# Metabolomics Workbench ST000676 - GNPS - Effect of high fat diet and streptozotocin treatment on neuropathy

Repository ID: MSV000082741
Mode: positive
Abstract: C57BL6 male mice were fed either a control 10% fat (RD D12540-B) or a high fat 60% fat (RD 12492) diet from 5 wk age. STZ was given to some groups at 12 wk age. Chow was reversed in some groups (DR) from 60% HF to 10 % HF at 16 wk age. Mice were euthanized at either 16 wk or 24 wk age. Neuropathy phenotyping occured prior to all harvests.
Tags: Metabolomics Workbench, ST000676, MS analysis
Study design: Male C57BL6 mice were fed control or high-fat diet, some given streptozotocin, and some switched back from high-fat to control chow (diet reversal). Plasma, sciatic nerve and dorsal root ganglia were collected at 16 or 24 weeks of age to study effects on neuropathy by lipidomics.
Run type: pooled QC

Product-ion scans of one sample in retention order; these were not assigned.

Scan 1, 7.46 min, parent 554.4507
m/z	Height
147.114	3
151.075	3
161.132	3
175.146	2
257.224	4
265.271	3
273.252	2
369.351	100
519.505	3
536.525	19
537.429	8
537.461	7
537.525	2
554.457	36

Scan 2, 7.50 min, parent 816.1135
m/z	Height
125.001	3
184.074	100
185.077	19
186.078	4
736.570	2
758.575	18
795.636	12
796.641	3
810.627	3
814.049	3
816.112	3

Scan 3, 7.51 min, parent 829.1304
m/z	Height
184.073	100
612.568	4
638.571	16
646.479	19
653.548	9
654.529	3
762.567	20
762.634	3
763.594	14
769.478	3
769.563	4
770.482	17
770.535	9
770.619	6
776.608	3
777.524	7
777.582	4
778.548	4
786.528	6
795.631	4
795.646	5
795.673	3
796.640	6
810.579	4
811.672	7
811.711	3
812.590	4
821.651	95
821.708	10
822.545	5
822.640	17
822.670	18
824.591	5
824.614	6
825.624	12
827.099	3

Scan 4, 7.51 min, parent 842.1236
m/z	Height
59.065	4
124.999	3
184.072	100
185.077	25
186.073	7
743.437	4
762.586	4
782.546	4
782.592	6
783.519	5
783.558	7
783.572	8
783.647	4
784.571	42
797.658	3
799.493	3
821.649	29
824.625	6
825.477	5
836.686	3
839.892	5
839.960	5
842.121	23

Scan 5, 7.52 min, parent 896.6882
m/z	Height
184.075	7
777.533	6
779.548	4
811.608	4
836.556	4
836.612	11
837.577	4
838.637	100

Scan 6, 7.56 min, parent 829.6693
m/z	Height
184.072	11
185.075	1
646.484	1
770.483	1
829.663	100

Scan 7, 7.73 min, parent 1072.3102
m/z	Height
221.085	1
223.067	1
266.999	1
281.049	3
297.083	1
341.019	2
355.069	10
371.100	11
415.038	1
429.089	7
445.119	8
503.110	4
519.122	1
577.122	2
667.181	1
1021.212	1
1037.271	9
1068.908	1
1072.308	100

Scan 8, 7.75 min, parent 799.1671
m/z	Height
149.026	3
184.074	81
185.072	5
391.279	6
391.296	4
392.284	5
618.593	3
626.582	9
627.584	12
657.584	7
658.591	10
737.429	4
750.582	35
751.564	6
751.592	17
780.661	6
781.672	4
781.695	4
787.667	97
788.669	100
789.652	3
789.688	4
799.177	10

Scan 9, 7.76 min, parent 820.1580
m/z	Height
184.072	22
185.075	4
186.076	1
220.177	1
429.234	1
579.538	1
586.585	1
587.606	2
604.613	3
605.622	1
612.625	2
631.609	1
636.631	3
637.593	2
637.623	1
679.613	3
760.621	3
761.548	1
761.609	7
761.641	3
762.602	16
762.652	1
776.582	1
790.613	6
791.122	3
801.653	2
802.675	1
803.686	2
804.552	2
804.578	4
809.674	1
810.646	2
816.646	1
818.003	2
818.600	1
820.149	100

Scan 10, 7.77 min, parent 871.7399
m/z	Height
184.073	12
813.685	100
871.737	22

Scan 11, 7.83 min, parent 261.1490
m/z	Height
98.976	100
99.979	29
141.002	17
158.998	35
159.041	6
201.056	10

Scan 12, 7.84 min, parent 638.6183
m/z	Height
59.062	7
223.069	4
252.272	3
271.211	4
279.115	4
282.279	3
311.294	7
335.179	11
338.270	10
338.285	2
339.291	10
340.291	8
340.302	3
341.297	16
343.154	3
453.132	7
509.170	10
509.180	4
509.195	13
565.248	23
602.586	5
603.512	17
603.537	7
603.547	3
619.345	2
620.604	26
621.307	100
621.387	4
621.525	4

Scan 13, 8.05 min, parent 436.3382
m/z	Height
88.111	9
113.132	1
149.021	27
167.032	11
217.052	17
261.040	14
279.147	5
279.160	2
377.121	17
377.136	6
391.283	44
401.357	4
419.309	47
436.339	100

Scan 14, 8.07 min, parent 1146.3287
m/z	Height
221.082	1
266.997	1
281.050	3
295.102	1
297.081	1
341.016	3
355.069	12
371.100	14
415.040	1
429.088	11
445.119	11
503.106	4
519.138	2
577.126	1
651.144	1
741.193	1
873.201	1
889.230	1
1095.259	1
1111.288	15
1142.657	1
1146.325	100

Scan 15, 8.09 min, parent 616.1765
m/z	Height
498.157	1
557.164	12
616.177	100

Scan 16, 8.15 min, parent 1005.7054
m/z	Height
199.075	1
219.173	8
255.138	5
311.201	12
365.252	1
367.265	2
423.326	2
566.349	1
602.322	1
615.565	1
616.162	1
714.433	1
714.461	1
764.396	1
764.446	2
778.615	1
820.483	6
837.687	1
838.675	1
838.701	1
876.552	11
899.664	1
932.618	17
1005.703	100

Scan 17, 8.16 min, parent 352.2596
m/z	Height
74.098	100
86.098	3
279.086	4
335.267	3

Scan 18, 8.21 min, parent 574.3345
m/z	Height
149.022	57
205.087	40
279.159	100
296.183	2

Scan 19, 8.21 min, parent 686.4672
m/z	Height
149.023	16
167.032	5
205.084	7
261.147	3
279.156	29
391.282	100
408.312	6

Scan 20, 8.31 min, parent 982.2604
m/z	Height
223.064	1
266.996	1
281.052	3
297.083	1
341.017	3
355.071	10
371.103	14
429.091	5
445.121	9
503.092	1
503.114	1
519.144	2
900.690	1
982.258	100

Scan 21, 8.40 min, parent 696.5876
m/z	Height
369.352	15
511.241	5
567.307	2
579.538	5
580.523	1
581.541	53
623.367	3
632.633	10
636.162	1
655.315	2
661.558	3
678.613	3
679.432	11
696.579	100

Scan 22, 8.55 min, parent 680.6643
m/z	Height
59.063	11
369.350	2
383.316	2
407.315	2
439.202	2
495.264	9
551.327	12
575.502	3
604.603	3
607.389	16
662.634	1
663.452	58
680.667	100

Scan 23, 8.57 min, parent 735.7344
m/z	Height
88.113	16
184.074	1
264.269	2
367.245	1
610.255	1
612.631	1
616.167	1
630.617	10
638.170	1
648.634	6
735.732	100

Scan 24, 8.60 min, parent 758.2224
m/z	Height
147.066	1
184.073	3
207.032	1
221.085	3
266.997	1
281.051	15
295.102	1
326.966	1
341.017	7
355.070	5
369.123	1
415.037	5
429.090	9
475.005	1
503.107	14
741.196	1
755.815	1
758.221	100

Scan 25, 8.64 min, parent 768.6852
m/z	Height
88.112	9
155.030	2
184.075	6
282.277	42
283.272	3
339.293	2
361.260	2
369.355	2
388.310	1
389.304	49
467.366	7
490.387	3
495.401	9
523.376	3
523.474	2
524.376	3
551.492	1
579.542	17
585.523	2
618.514	2
627.535	14
667.269	2
709.538	2
727.498	3
750.534	9
751.554	8
768.682	100

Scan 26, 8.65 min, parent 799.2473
m/z	Height
59.063	7
149.023	3
150.029	1
167.041	1
168.038	1
184.077	1
279.163	1
280.159	1
391.281	9
391.309	1
392.287	8
409.302	1
521.470	1
737.083	1
737.426	2
739.153	1
781.570	1
781.657	1
799.249	100

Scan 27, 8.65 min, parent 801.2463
m/z	Height
59.063	7
184.073	11
219.175	37
219.212	1
391.289	1
392.272	1
392.282	1
519.397	1
523.490	1
660.604	1
660.633	7
660.657	8
724.465	1
728.450	1
738.979	2
739.447	2
740.806	1
743.519	1
784.505	2
784.531	9
801.250	100

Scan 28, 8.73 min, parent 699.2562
m/z	Height
120.965	3
135.120	3
147.117	4
161.132	3
207.031	2
221.085	7
222.088	3
233.227	2
295.109	5
295.228	3
369.125	4
369.351	71
370.124	3
370.355	93
371.359	3
447.248	3
522.138	5
579.535	72
595.175	5
601.516	100
638.153	5
639.160	61
646.556	4
646.584	4
657.165	7
664.570	18
681.607	2
681.648	6
682.234	2
682.575	3
697.232	2
699.250	25

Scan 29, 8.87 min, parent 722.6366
m/z	Height
88.113	3
161.132	2
301.216	3
319.226	3
337.237	3
369.352	100
370.355	6
371.357	4
607.565	3
635.540	13
687.572	9
705.501	25
705.578	5

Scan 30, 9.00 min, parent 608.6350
m/z	Height
133.091	1
245.226	1
268.299	19
286.307	3
286.325	1
313.145	1
340.354	7
413.277	1
546.699	1
573.590	1
590.627	25
590.670	1
591.369	4
591.566	1
591.608	4
608.632	100

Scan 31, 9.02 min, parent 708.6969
m/z	Height
59.062	7
88.112	3
368.346	1
386.360	1
407.319	1
409.330	2
411.348	1
429.243	1
430.248	1
575.520	1
593.519	3
603.505	1
603.531	2
632.634	2
650.637	1
691.729	1
708.695	100

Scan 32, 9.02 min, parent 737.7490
m/z	Height
59.061	1
88.113	18
179.000	2
180.004	1
264.268	2
282.279	1
369.353	1
384.372	1
413.257	1
431.297	2
432.285	2
449.299	1
450.294	1
579.533	6
614.633	1
632.631	11
650.640	6
684.572	1
702.576	11
720.520	3
720.557	1
720.586	2
720.610	1
735.363	1
737.746	100

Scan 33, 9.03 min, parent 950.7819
m/z	Height
301.137	3
505.371	3
575.527	2
651.458	2
672.627	100
915.747	4
933.686	2
933.755	2

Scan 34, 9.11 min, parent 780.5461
m/z	Height
102.127	1
146.979	1
184.071	2
221.047	1
222.049	1
223.044	1
463.299	1
474.323	1
475.330	2
493.343	1
575.496	1
597.485	6
639.564	1
715.582	1
721.479	9
727.601	1
744.458	3
745.623	14
762.654	1
763.617	1
763.642	1
778.093	1
778.140	1
780.548	100

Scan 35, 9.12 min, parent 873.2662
m/z	Height
59.062	4
184.071	4
268.979	4
600.468	1
771.268	3
786.595	41
810.915	1
813.459	1
813.553	1
873.265	100

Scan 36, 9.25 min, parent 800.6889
m/z	Height
88.112	8
149.022	2
150.026	2
167.034	1
184.075	4
261.144	1
280.160	1
281.156	1
391.284	8
392.289	13
393.291	9
409.316	1
477.388	1
545.478	2
601.511	1
640.644	1
680.613	14
682.595	1
682.628	5
699.495	2
699.517	1
715.601	1
740.568	2
740.626	10
741.632	1
751.504	1
759.570	1
759.604	1
762.589	1
782.525	1
782.568	2
783.514	1
783.551	1
783.593	1
783.688	1
800.681	100

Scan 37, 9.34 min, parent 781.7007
m/z	Height
680.619	100
746.625	5

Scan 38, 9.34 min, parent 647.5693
m/z	Height
119.087	1
147.117	1
159.117	1
161.130	1
195.139	1
221.144	1
243.208	1
277.216	1
279.233	5
319.266	1
345.286	1
347.187	1
359.292	2
367.330	2
367.349	1
369.352	15
371.290	1
371.314	1
385.233	1
385.315	1
399.332	1
439.369	1
441.289	2
441.303	1
449.419	1
463.416	1
591.395	1
629.650	1
645.489	1
647.574	100

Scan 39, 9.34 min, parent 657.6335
m/z	Height
309.051	11
310.043	4
310.055	4
341.300	6
359.344	14
412.372	5
439.369	6
439.390	4
440.379	17
467.412	3
468.401	9
496.440	3
580.335	5
592.362	3
592.381	12
616.179	10
617.176	5
622.429	12
622.614	10
622.638	3
639.623	100
640.409	5
640.463	3
640.567	10
640.614	3
640.638	6
657.637	9

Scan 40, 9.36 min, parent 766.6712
m/z	Height
88.113	6
102.130	2
184.073	1
581.548	3
602.818	1
625.508	1
625.525	1
665.679	1
680.604	1
680.634	2
681.623	19
684.648	1
684.685	1
704.594	2
704.620	3
749.510	1
764.256	1
766.671	100
